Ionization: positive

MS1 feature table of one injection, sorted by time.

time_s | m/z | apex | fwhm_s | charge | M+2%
900 | 1312.525 | 3.5e1 | 7 | 1 | -
900 | 112.517 | 3.1e1 | 6 | - | -
900 | 681.246 | 9.2e1 | 5 | - | -
900 | 1307.539 | 8.3e1 | 5 | 1 | -
900 | 1260.571 | 7.5e1 | 4 | - | -
900 | 711.283 | 7.4e1 | 8 | - | -
900 | 727.177 | 6.3e1 | 9 | - | -
900 | 960.364 | 5.5e1 | 9 | 2 | -
900 | 1292.541 | 5.3e1 | 8 | 1 | -
900 | 749.261 | 4.6e1 | 6 | - | -
900 | 1295.514 | 4.5e1 | 9 | - | -
900 | 800.497 | 3.9e1 | 2 | - | -
900 | 618.435 | 3.8e1 | 3 | - | -
900 | 572.471 | 3.7e1 | 5 | - | -
900 | 1296.489 | 3.6e1 | 3 | - | -
900 | 1267.547 | 3.2e1 | 8 | - | -
901 | 1273.528 | 1.1e2 | 7 | 1 | -
901 | 691.265 | 9.7e1 | 7 | - | -
901 | 1289.521 | 8.3e1 | 7 | - | -
901 | 729.185 | 8.1e1 | 11 | - | -
901 | 1309.556 | 6.1e1 | 6 | 1 | -
901 | 1297.478 | 5.9e1 | 9 | 1 | -
901 | 728.298 | 5.3e1 | 8 | - | -
901 | 753.270 | 5.2e1 | 10 | 1 | -
901 | 589.245 | 4.8e1 | 4 | 1 | -
901 | 1305.510 | 4.7e1 | 7 | 1 | -
901 | 506.192 | 4.4e1 | 8 | - | -
901 | 749.477 | 4.2e1 | 5 | - | -
901 | 265.254 | 3.8e1 | 4 | - | -
901 | 1275.547 | 1.1e2 | 9 | 1 | -
901 | 742.273 | 9.5e1 | 9 | - | -
901 | 735.254 | 9.1e1 | 11 | - | -
901 | 693.269 | 8.1e1 | 9 | - | -
901 | 667.254 | 8.1e1 | 10 | - | -
901 | 1276.568 | 7.9e1 | 8 | - | -
901 | 641.289 | 6.2e1 | 3 | - | -
901 | 1271.506 | 5.7e1 | 7 | 1 | -
901 | 1349.456 | 5.5e1 | 6 | - | -
901 | 744.294 | 4.8e1 | 6 | - | -
901 | 1347.454 | 4.5e1 | 3 | - | -
